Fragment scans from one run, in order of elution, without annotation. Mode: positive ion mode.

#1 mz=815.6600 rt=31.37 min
mz = [757.479, 773.416, 797.695, 771.291, 686.725, 725.438, 806.488, 769.147, 741.567, 507.145, 509.406, 680.568, 523.296, 261.220, 760.673, 510.500, 519.412, 729.155, 513.904, 410.425, 405.329, 641.667, 457.034, 755.542, 560.824, 452.195, 607.028, 541.418];
rel_int = [100, 91, 48, 23, 23, 23, 22, 19, 19, 17, 15, 14, 13, 12, 12, 11, 11, 10, 10, 10, 10, 10, 9, 9, 9, 8, 8, 8];

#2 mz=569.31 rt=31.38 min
mz = [551.292, 525.210, 523.230, 552.174, 482.255, 514.349, 550.451, 439.285, 443.386, 428.182, 511.274, 541.628, 526.710, 509.020, 363.046, 382.282, 539.220, 489.921, 510.213, 507.058, 457.134, 433.197, 484.304, 281.962, 430.763, 505.162, 487.066, 328.073];
rel_int = [100, 88, 73, 52, 46, 44, 43, 29, 26, 25, 24, 23, 23, 22, 22, 20, 20, 20, 19, 17, 16, 16, 16, 14, 14, 13, 13, 12];

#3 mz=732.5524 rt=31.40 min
mz = [714.294, 715.563, 688.254, 643.076, 394.268, 596.286, 702.416, 520.941, 635.576, 493.252, 658.400, 387.143, 673.260, 572.289, 422.249, 668.817, 382.003, 600.632, 436.267, 696.821, 671.971, 616.302, 623.170, 695.058, 647.326, 452.253, 556.058, 696.306];
rel_int = [100, 83, 73, 54, 53, 52, 42, 41, 38, 38, 37, 35, 34, 32, 31, 31, 31, 30, 30, 30, 29, 28, 27, 27, 27, 24, 24, 24];

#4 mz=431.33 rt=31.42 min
mz = [413.198, 362.768, 414.210, 387.165, 372.151, 403.229, 358.160, 388.202, 385.045, 371.129, 404.126, 370.196, 389.116, 396.246, 345.260, 394.898, 373.299, 401.364, 344.351, 241.086, 349.192, 244.301, 232.251, 369.093];
rel_int = [100, 25, 22, 16, 9, 9, 8, 8, 8, 8, 6, 5, 5, 5, 5, 4, 4, 4, 4, 3, 3, 3, 3, 3];

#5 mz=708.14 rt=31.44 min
mz = [663.145, 690.462, 628.421, 689.414, 505.384, 562.026, 265.312, 520.492, 414.307, 621.205, 661.849, 518.475, 483.082, 664.378, 515.677, 646.457, 355.218, 401.978, 427.151, 626.263, 647.558, 563.425, 467.983, 481.251, 539.022, 649.491, 614.508, 416.315];
rel_int = [100, 90, 89, 56, 51, 49, 39, 38, 38, 37, 35, 35, 35, 35, 34, 34, 33, 29, 28, 27, 26, 25, 25, 23, 23, 22, 22, 20];

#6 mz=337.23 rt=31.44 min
mz = [319.111, 320.129, 278.207, 293.180, 309.259, 277.107, 318.292, 296.299, 321.126, 310.290, 294.242, 264.329, 280.139, 291.283, 307.262, 292.066, 264.982, 276.304, 322.204, 294.864, 239.170, 282.305, 274.754, 279.057, 266.068, 268.089, 177.035, 280.877];
rel_int = [100, 49, 30, 29, 25, 22, 19, 19, 16, 16, 16, 15, 13, 11, 11, 10, 10, 9, 9, 8, 8, 8, 7, 7, 7, 7, 7, 6];

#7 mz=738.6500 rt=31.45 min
mz = [720.417, 721.246, 551.415, 693.600, 694.467, 218.137, 692.496, 356.189, 442.992, 676.110, 676.936, 592.157, 625.412, 338.309, 387.099, 653.087, 512.389, 708.037, 469.268, 677.499, 561.203, 602.574, 488.131, 431.171, 409.233, 621.079, 335.184, 546.211];
rel_int = [100, 76, 48, 48, 43, 35, 34, 34, 33, 32, 30, 30, 28, 27, 27, 27, 26, 24, 24, 22, 22, 21, 21, 20, 19, 19, 19, 19];

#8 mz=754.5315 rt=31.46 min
mz = [695.417, 571.510, 694.898, 736.032, 557.979, 358.318, 457.321, 392.207, 578.469];
rel_int = [100, 28, 7, 5, 4, 4, 4, 3, 3];

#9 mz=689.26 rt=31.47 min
mz = [642.820, 648.276, 645.431, 670.242, 514.158, 671.212, 676.392, 262.976, 671.968, 620.708, 626.236, 621.279, 658.762, 480.829, 367.004, 646.078, 535.445, 607.187, 630.305, 644.762, 576.204, 641.496, 606.450, 333.234, 660.873, 577.699, 401.206, 516.325];
rel_int = [100, 41, 40, 36, 31, 29, 29, 25, 25, 24, 23, 23, 20, 18, 17, 17, 17, 16, 16, 16, 15, 15, 14, 14, 14, 14, 14, 13];

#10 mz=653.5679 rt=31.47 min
mz = [383.271, 635.221, 581.257, 607.068, 595.310, 609.281, 590.284, 510.213, 215.158, 548.313, 586.130, 586.812, 617.299, 608.122, 618.409, 636.552, 491.374, 316.265, 242.848, 367.043, 425.332, 301.338, 480.078, 353.046, 466.986, 492.063, 465.200, 543.484];
rel_int = [100, 87, 48, 47, 33, 28, 27, 26, 26, 26, 24, 24, 23, 22, 22, 20, 19, 15, 15, 15, 14, 14, 14, 14, 13, 13, 12, 11];

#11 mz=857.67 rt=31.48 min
mz = [720.972, 839.079, 815.395, 811.296, 553.381, 725.393, 409.228, 644.447, 820.689, 560.178, 699.261, 465.201, 686.898, 712.583, 741.084, 425.113, 647.369, 793.229, 681.581, 839.812, 698.206, 827.179, 729.331, 522.176, 605.364, 720.422, 788.977, 450.292];
rel_int = [100, 62, 54, 51, 50, 50, 41, 33, 31, 30, 30, 29, 28, 28, 28, 27, 27, 27, 26, 25, 25, 23, 23, 22, 22, 20, 19, 18];

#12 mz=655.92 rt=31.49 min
mz = [611.391, 612.290, 609.501, 595.437, 637.455, 623.232, 638.384, 551.261, 529.271, 587.436, 647.726, 461.146, 373.237, 596.461, 553.456, 605.254, 583.494, 585.305, 453.979, 598.172, 505.536, 400.117, 341.257, 624.126, 421.382, 545.229, 511.394, 593.363];
rel_int = [100, 83, 76, 63, 63, 62, 55, 51, 47, 40, 39, 39, 38, 38, 37, 33, 32, 32, 32, 31, 28, 28, 27, 27, 25, 24, 24, 23];

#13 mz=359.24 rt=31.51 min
mz = [341.145, 342.085, 315.178, 316.075, 313.305, 331.204, 323.166, 340.238, 298.050, 329.160, 324.328, 312.315, 236.069, 332.278, 314.056, 317.325, 227.015, 218.087, 251.116, 318.208, 302.346, 273.279, 329.938, 301.156, 271.086, 287.049, 300.132, 220.744];
rel_int = [100, 72, 42, 26, 22, 22, 20, 19, 17, 15, 15, 15, 14, 14, 14, 13, 13, 12, 12, 11, 11, 11, 10, 10, 9, 9, 9, 9];

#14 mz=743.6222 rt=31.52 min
mz = [725.372, 699.317, 489.329, 726.354, 502.279, 569.584, 580.695, 550.139, 545.104, 663.228, 659.220, 641.059, 365.187, 559.758, 622.738, 459.225, 687.752, 447.408, 669.471, 629.642, 487.309, 679.512, 727.070, 412.321, 711.926, 463.420, 449.096, 573.176];
rel_int = [100, 83, 40, 38, 38, 37, 34, 34, 33, 31, 26, 25, 25, 24, 24, 23, 22, 21, 21, 20, 20, 19, 19, 19, 17, 17, 17, 16];

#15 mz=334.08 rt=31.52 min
mz = [316.249, 315.244, 306.136, 289.331, 288.174, 317.180, 290.145, 305.252, 272.057, 275.155, 292.139, 291.230, 298.184, 260.250, 278.092, 274.285, 303.203, 248.194, 204.115, 232.059, 287.198, 246.177, 152.121, 190.154, 276.161];
rel_int = [100, 53, 22, 21, 21, 18, 17, 17, 17, 15, 14, 13, 10, 10, 9, 9, 8, 8, 8, 8, 7, 7, 6, 6, 6];

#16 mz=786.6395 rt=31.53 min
mz = [663.260, 728.231, 701.120, 726.596, 531.041, 607.340, 768.124, 467.197, 718.186, 617.466, 722.650, 684.242, 744.640, 668.268, 463.547, 757.232, 369.970, 404.222, 740.368, 718.719, 739.436, 456.115, 580.383, 250.079, 590.617, 649.922, 559.287, 742.261];
rel_int = [100, 33, 30, 24, 22, 18, 17, 15, 13, 13, 13, 12, 12, 11, 11, 11, 10, 10, 10, 10, 9, 9, 9, 9, 9, 8, 8, 8];

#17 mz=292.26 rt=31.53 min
mz = [219.193, 274.105, 275.115, 264.169, 248.132, 232.115, 265.124, 251.054, 246.016, 204.172, 236.195, 234.023, 250.092, 233.127, 247.231, 259.946, 231.154, 206.245];
rel_int = [100, 36, 20, 11, 9, 8, 6, 6, 6, 6, 6, 5, 5, 4, 4, 3, 3, 3];

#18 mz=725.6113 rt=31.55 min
mz = [430.996, 716.460, 683.498, 373.360, 688.984, 448.938, 447.207, 681.336, 481.567, 707.458, 589.002, 404.279, 678.870, 657.048, 473.370, 581.426, 536.348, 587.654, 434.425, 366.337, 513.627, 627.011, 386.989, 391.445, 709.514, 547.430, 367.332, 377.259];
rel_int = [100, 11, 11, 7, 7, 6, 6, 6, 6, 5, 5, 5, 5, 5, 5, 5, 5, 4, 4, 4, 4, 4, 4, 4, 4, 4, 4, 4];

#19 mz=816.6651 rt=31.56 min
mz = [758.405, 774.467, 512.459, 800.314, 519.337, 669.225, 772.281, 754.321, 511.173, 374.074, 757.476, 506.351, 770.445, 428.211, 622.244, 798.211, 799.064, 584.152, 780.498, 458.261, 334.017, 335.145, 455.531, 477.399, 635.253, 776.294, 755.185, 561.016];
rel_int = [100, 44, 33, 31, 28, 25, 22, 22, 22, 19, 18, 17, 17, 15, 14, 13, 13, 13, 12, 11, 10, 10, 10, 8, 8, 8, 7, 7];

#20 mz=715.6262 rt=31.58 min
mz = [669.260, 697.310, 557.392, 613.660, 646.623, 595.665, 657.439, 467.471, 578.720, 671.656, 433.264, 685.335, 367.095, 387.110, 473.342, 569.335, 373.127, 322.219, 384.220, 445.426, 346.181, 655.376, 399.175, 368.059, 584.487, 653.508, 647.712, 539.394];
rel_int = [100, 74, 66, 64, 49, 46, 44, 42, 39, 36, 32, 31, 30, 30, 28, 28, 27, 27, 27, 25, 25, 25, 23, 23, 21, 21, 20, 19];

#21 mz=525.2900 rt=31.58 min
mz = [507.321, 508.126, 463.229, 481.341, 321.087, 479.209, 482.392, 389.086, 438.128, 480.170, 497.035, 443.128, 360.262, 495.384, 493.325, 417.007, 423.204, 498.441, 326.061, 494.111, 327.133, 405.377, 299.344, 449.406, 220.228, 383.405, 466.964, 465.151];
rel_int = [100, 62, 44, 38, 32, 26, 26, 24, 23, 20, 18, 17, 17, 15, 14, 14, 13, 13, 13, 13, 13, 12, 11, 11, 10, 10, 10, 10];

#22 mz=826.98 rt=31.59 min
mz = [808.303, 809.263, 740.561, 722.780, 707.818, 523.282, 538.402, 616.607, 546.978, 406.141, 797.295, 506.338, 767.321, 385.009, 472.272, 478.078, 695.324, 611.750, 701.979, 782.584, 585.395, 438.678, 791.279, 699.519, 778.531, 790.635, 764.375, 503.224];
rel_int = [100, 61, 47, 39, 39, 32, 27, 26, 26, 25, 24, 23, 22, 22, 22, 22, 20, 20, 20, 19, 18, 18, 18, 17, 16, 15, 15, 15];

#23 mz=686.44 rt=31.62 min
mz = [668.333, 669.284, 628.278, 624.359, 576.066, 627.166, 431.219, 607.145, 401.037, 519.429, 643.124, 306.302, 255.242, 649.666, 521.412, 614.025, 478.382, 650.390, 642.520, 656.317, 601.148, 571.392, 566.387, 403.250, 670.169, 439.191, 319.968, 310.382];
rel_int = [100, 71, 28, 28, 27, 25, 22, 16, 15, 14, 12, 12, 12, 12, 12, 11, 11, 11, 11, 11, 10, 10, 10, 10, 9, 9, 8, 8];

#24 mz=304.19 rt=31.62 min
mz = [286.082, 287.083, 245.151, 246.049, 258.137, 259.198, 260.135, 244.149, 261.014, 276.037, 262.084, 231.137, 289.266, 204.111, 275.227, 274.028, 285.282, 288.191, 218.165, 143.951, 268.071, 277.027, 138.093, 220.147, 235.205, 148.044, 234.277, 162.062];
rel_int = [100, 47, 23, 23, 21, 20, 18, 17, 13, 13, 12, 11, 11, 10, 10, 9, 8, 8, 8, 8, 8, 8, 7, 7, 7, 6, 6, 6];

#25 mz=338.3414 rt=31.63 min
mz = [321.208, 303.322, 320.176, 226.278, 268.229, 296.194, 282.267, 212.119, 149.056, 279.124, 177.142, 294.236, 310.189, 295.223, 311.201, 240.256, 198.203, 191.164, 324.316, 278.272, 135.150, 137.145, 247.258, 156.036, 293.171, 292.154, 276.158, 110.976];
rel_int = [100, 71, 23, 13, 10, 9, 9, 8, 8, 7, 7, 7, 7, 7, 6, 5, 5, 5, 4, 4, 4, 4, 4, 4, 4, 3, 3, 3];

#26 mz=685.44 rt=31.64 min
mz = [639.597, 381.049, 641.200, 623.132, 497.046, 367.082, 324.330, 668.905, 640.368, 666.493, 540.311, 586.030, 514.157, 553.501, 380.363, 656.335, 371.341, 585.304, 638.844, 534.290, 644.011, 557.227, 524.264, 393.757, 522.560, 601.222, 667.496, 425.250];
rel_int = [100, 89, 83, 78, 76, 73, 72, 71, 68, 62, 62, 60, 58, 56, 54, 54, 53, 52, 51, 51, 51, 48, 48, 48, 47, 46, 45, 45];

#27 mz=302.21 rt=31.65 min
mz = [284.100, 285.083, 256.104, 274.133, 257.149, 258.245, 243.106, 230.182, 244.106, 275.115, 242.134, 261.185, 259.093, 266.037, 287.112, 273.099, 231.183, 270.061, 238.052, 286.316, 283.126, 216.974, 219.059, 215.171, 173.054, 240.038, 145.066, 228.133];
rel_int = [100, 65, 53, 33, 32, 31, 26, 23, 20, 20, 18, 18, 17, 15, 14, 14, 14, 14, 13, 12, 10, 10, 10, 9, 9, 9, 9, 8];

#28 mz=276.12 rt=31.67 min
mz = [258.112, 230.130, 259.186, 217.190, 216.090, 232.219, 234.124, 176.097, 246.167, 248.123, 204.967, 231.019, 202.037, 204.129, 218.215, 206.036, 192.002, 203.196, 240.237, 257.292, 164.181, 163.114, 244.178, 190.013, 229.248, 215.202, 188.084, 174.015];
rel_int = [100, 51, 40, 34, 34, 33, 31, 23, 22, 21, 20, 18, 17, 16, 13, 13, 12, 11, 10, 10, 10, 9, 9, 9, 9, 9, 9, 8];

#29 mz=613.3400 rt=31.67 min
mz = [595.118, 583.317, 594.437, 585.437, 539.221, 575.295, 384.304, 571.249, 524.567, 218.083, 596.167, 567.023, 411.281, 351.056, 412.257, 492.708, 598.456, 542.202, 553.288, 545.388, 556.972, 596.896, 477.924, 242.996, 443.400, 435.466, 488.957, 544.735];
rel_int = [100, 39, 38, 26, 25, 25, 24, 24, 23, 22, 22, 21, 18, 18, 18, 17, 17, 16, 16, 16, 13, 13, 13, 13, 12, 12, 12, 12];

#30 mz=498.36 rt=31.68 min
mz = [438.312, 480.258, 481.103, 455.297, 439.193, 454.333, 469.151, 431.109, 451.960, 440.377, 437.412, 375.060, 470.247, 368.307, 382.667, 433.112, 456.030, 376.267, 430.329, 274.341, 452.463, 398.274, 314.160, 435.272, 308.109, 468.229, 414.375, 356.747];
rel_int = [100, 69, 28, 15, 13, 11, 8, 8, 8, 8, 7, 7, 7, 7, 7, 6, 5, 5, 5, 5, 5, 5, 5, 4, 4, 4, 4, 4];

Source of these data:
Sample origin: Ircinia campana
Mass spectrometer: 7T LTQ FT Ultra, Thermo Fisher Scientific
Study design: Dissolved organic matter in reef seawater was profiled to test how sponge metabolism changes its composition. Seawater entering (inhalant) and exiting (exhalent) two Caribbean sponge species was compared with off reef seawater.
Sample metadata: treatment: inhalant reef water; setting: near-shore hard bottom reef; method: reverse phase LC, positive ESI, FT-ICR; material: seawater dissolved organic matter extract
Data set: MetaboLights MTBLS281 - GNPS Sponge exhalent seawater contains a unique chemical profile of dissolved organic matter
Keywords: Coral reef sea water
MassIVE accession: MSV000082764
